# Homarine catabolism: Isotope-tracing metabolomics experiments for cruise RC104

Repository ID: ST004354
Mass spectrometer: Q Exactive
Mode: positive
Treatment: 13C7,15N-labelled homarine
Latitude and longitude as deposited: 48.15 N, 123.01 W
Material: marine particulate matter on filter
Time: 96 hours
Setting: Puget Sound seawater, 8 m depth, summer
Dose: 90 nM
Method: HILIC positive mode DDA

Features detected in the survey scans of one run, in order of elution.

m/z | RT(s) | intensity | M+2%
339.345 | 390 | 3.2e4 | -
147.091 | 390 | 3.2e4 | -
274.122 | 390 | 3.1e4 | -
234.185 | 390 | 2.6e4 | -
182.102 | 390 | 2.4e4 | -
279.159 | 390 | 1.9e4 | -
137.065 | 390 | 1.7e4 | -
290.268 | 390 | 1.6e4 | -
273.253 | 390 | 1.4e4 | -
168.123 | 390 | 1.3e4 | -
319.054 | 390 | 1.2e4 | -
137.065 | 392 | 2.4e4 | -
141.113 | 392 | 1.6e4 | -
137.107 | 392 | 1.3e4 | -
112.076 | 392 | 1.1e4 | -
355.368 | 393 | 1.1e4 | -
304.284 | 393 | 9.6e3 | -
121.078 | 393 | 8.6e3 | -
88.051 | 394 | 1.4e4 | -
708.510 | 394 | 9.0e3 | -
167.060 | 394 | 8.6e3 | -
208.133 | 394 | 8.1e3 | -
215.089 | 394 | 7.8e3 | -
208.169 | 396 | 1.7e4 | -
142.086 | 396 | 1.2e4 | -
114.066 | 396 | 1.1e4 | -
227.154 | 396 | 1.1e4 | -
436.342 | 396 | 9.1e3 | -
214.064 | 396 | 9.0e3 | -
123.941 | 396 | 8.8e3 | -
212.074 | 396 | 8.6e3 | -
84.058 | 397 | 4.0e4 | -
138.086 | 397 | 2.3e4 | -
91.055 | 397 | 1.6e4 | -
217.107 | 397 | 1.1e4 | -
93.022 | 398 | 1.3e4 | -
172.169 | 398 | 8.1e3 | -
220.169 | 400 | 1.0e4 | -
276.155 | 400 | 9.9e3 | -
275.175 | 400 | 8.6e3 | -
129.139 | 401 | 1.2e4 | -
215.088 | 401 | 9.6e3 | -
174.185 | 403 | 8.7e3 | -
475.297 | 403 | 8.1e3 | -
316.284 | 404 | 9.2e3 | -
228.069 | 405 | 1.6e4 | -
332.185 | 405 | 9.5e3 | -
288.289 | 405 | 7.9e3 | -
259.169 | 407 | 8.3e3 | -
197.128 | 410 | 8.7e3 | -
213.094 | 410 | 8.2e3 | -
100.112 | 411 | 6.4e4 | -
197.981 | 411 | 3.7e4 | -
161.096 | 411 | 2.6e4 | -
131.082 | 411 | 1.9e4 | -
380.191 | 411 | 1.1e4 | -
213.955 | 411 | 9.4e3 | -
226.210 | 412 | 8.4e3 | -
175.999 | 414 | 2.2e4 | -
199.180 | 414 | 1.2e4 | -
137.462 | 415 | 1.2e4 | -
140.049 | 417 | 2.0e4 | -
94.546 | 417 | 1.9e4 | -
137.058 | 417 | 1.6e4 | -
215.088 | 417 | 1.1e4 | -
148.097 | 417 | 1.1e4 | -
184.104 | 417 | 8.0e3 | -
195.122 | 418 | 1.2e4 | -
83.086 | 418 | 8.1e3 | -
210.135 | 420 | 1.5e4 | -
195.099 | 420 | 1.1e4 | -
273.084 | 420 | 9.7e3 | -
225.146 | 420 | 8.6e3 | -
295.066 | 421 | 6.7e4 | -
240.109 | 421 | 5.7e4 | -
225.207 | 421 | 5.1e4 | -
183.101 | 421 | 4.7e4 | -
119.035 | 421 | 2.5e4 | -
160.025 | 421 | 2.3e4 | -
181.009 | 421 | 2.2e4 | -
98.072 | 421 | 1.3e4 | -
208.083 | 421 | 1.2e4 | -
177.000 | 421 | 8.6e3 | -
198.098 | 422 | 5.0e4 | -
154.072 | 422 | 3.1e4 | -
136.631 | 422 | 1.3e4 | -
95.049 | 422 | 1.1e4 | -
311.040 | 422 | 7.9e3 | -
110.035 | 424 | 3.7e4 | -
200.054 | 424 | 2.2e4 | -
232.119 | 424 | 2.2e4 | -
94.040 | 424 | 1.5e4 | -
137.076 | 424 | 8.8e3 | -
142.051 | 424 | 8.7e3 | -
100.053 | 425 | 4.9e4 | -
84.058 | 425 | 3.4e4 | -
137.075 | 425 | 1.1e4 | -
178.072 | 425 | 1.0e4 | -
293.121 | 425 | 8.7e3 | -
364.136 | 427 | 3.1e4 | -
